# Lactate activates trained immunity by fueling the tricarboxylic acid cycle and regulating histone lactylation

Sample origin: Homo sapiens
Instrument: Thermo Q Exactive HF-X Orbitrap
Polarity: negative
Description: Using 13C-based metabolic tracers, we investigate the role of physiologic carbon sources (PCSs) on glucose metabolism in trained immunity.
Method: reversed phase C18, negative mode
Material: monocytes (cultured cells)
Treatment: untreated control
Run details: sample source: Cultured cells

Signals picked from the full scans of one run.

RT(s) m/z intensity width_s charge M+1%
40 543.944 4.2e4 6 - -
40 433.852 3.5e4 8 - -
40 512.988 3.1e4 5 - -
40 398.889 2.9e4 8 - -
42 426.024 2.1e5 7 - -
42 444.983 1.7e5 8 - -
42 468.959 1.6e5 8 - -
42 437.010 1.3e5 6 - -
42 417.987 1.3e5 7 - -
42 512.970 1.0e5 7 - -
42 517.922 9.9e4 8 - -
42 503.050 8.3e4 8 - -
42 440.031 7.4e4 8 - -
42 496.996 6.4e4 7 - -
42 520.971 5.6e4 7 - -
42 413.035 4.7e4 8 - -
42 463.980 4.3e4 7 - -
42 424.057 3.5e4 8 - -
42 558.930 3.4e4 5 - -
42 448.006 3.2e4 7 - -
42 471.078 3.0e4 5 - -
42 466.039 2.8e4 8 - -
42 446.978 2.6e4 9 - -
42 474.967 2.6e4 5 - -
42 489.009 2.2e4 5 - -
42 542.955 2.0e4 7 - -
44 430.045 8.9e4 4 - -
44 487.011 6.2e4 6 - -
44 436.100 5.6e4 9 - -
44 420.126 5.2e4 3 - -
44 400.910 4.0e4 6 - -
44 579.856 3.7e4 6 - -
44 595.830 3.4e4 6 - -
44 408.898 3.3e4 6 - -
44 476.885 3.0e4 6 - -
44 563.882 2.8e4 5 - -
44 544.871 2.5e4 8 - -
44 459.854 2.3e4 6 - -
44 468.898 2.0e4 6 - -
45 432.858 1.0e5 6 - -
45 500.846 8.9e4 6 - -
45 416.884 8.5e4 6 - -
45 516.819 7.7e4 6 - -
45 448.832 5.8e4 6 - -
45 484.872 5.1e4 6 - -
45 584.808 5.0e4 4 - -
45 568.834 4.1e4 4 - -
45 532.793 3.7e4 4 - -
45 600.782 3.3e4 4 - -
45 438.824 2.2e4 6 - -
45 434.856 2.2e4 4 - -
45 552.859 2.0e4 4 - -
45 518.817 2.0e4 4 - -
75 462.174 5.0e4 7 1 19
75 454.115 3.6e4 8 1 16
76 464.099 5.1e4 6 1 18
89 437.215 7.8e4 6 1 21
89 445.201 2.1e4 6 1 21
89 486.185 2.9e4 11 1 22
89 400.055 2.6e4 10 1 8
94 478.126 2.7e4 15 - -
111 544.144 2.9e4 12 - -
111 449.025 3.9e4 18 - -
112 542.144 3.4e4 13 - -
114 543.141 1.4e5 13 - -
122 430.976 2.2e4 9 1 14
122 428.979 2.0e4 9 - -
124 535.155 2.8e5 8 1 20
124 589.075 7.3e4 14 1 22
124 557.138 4.1e4 14 1 20
124 619.110 2.2e4 16 1 26
126 397.032 2.3e4 33 - -
126 413.005 4.6e4 34 1 13
128 449.025 3.2e4 6 1 9
143 429.082 4.0e4 6 1 11
151 419.048 4.8e4 9 1 18
151 429.076 8.9e4 9 1 19
152 548.149 2.8e4 9 1 27
186 429.155 2.0e4 5 1 25
186 507.098 2.6e4 5 1 23
199 582.193 5.8e4 4 1 20
207 546.261 2.0e4 4 1 30
223 437.088 4.2e4 4 1 19
240 455.098 1.7e5 4 1 20
260 460.177 1.0e5 4 1 20
274 411.109 4.1e5 3 1 18
274 438.128 2.0e5 3 1 17
274 421.137 1.8e5 3 1 21
274 475.057 2.8e4 4 1 19
274 500.146 2.8e4 4 1 21
284 458.161 6.8e4 3 1 22
299 462.193 2.9e4 9 - -
312 419.216 5.8e4 4 1 18
324 460.177 3.5e4 3 1 20
326 432.182 3.2e4 4 1 20
361 500.208 2.9e4 5 1 25
379 498.193 2.3e4 4 1 24
401 391.214 5.5e4 9 1 25
418 512.270 1.0e5 4 1 25
425 514.285 2.3e6 4 1 29
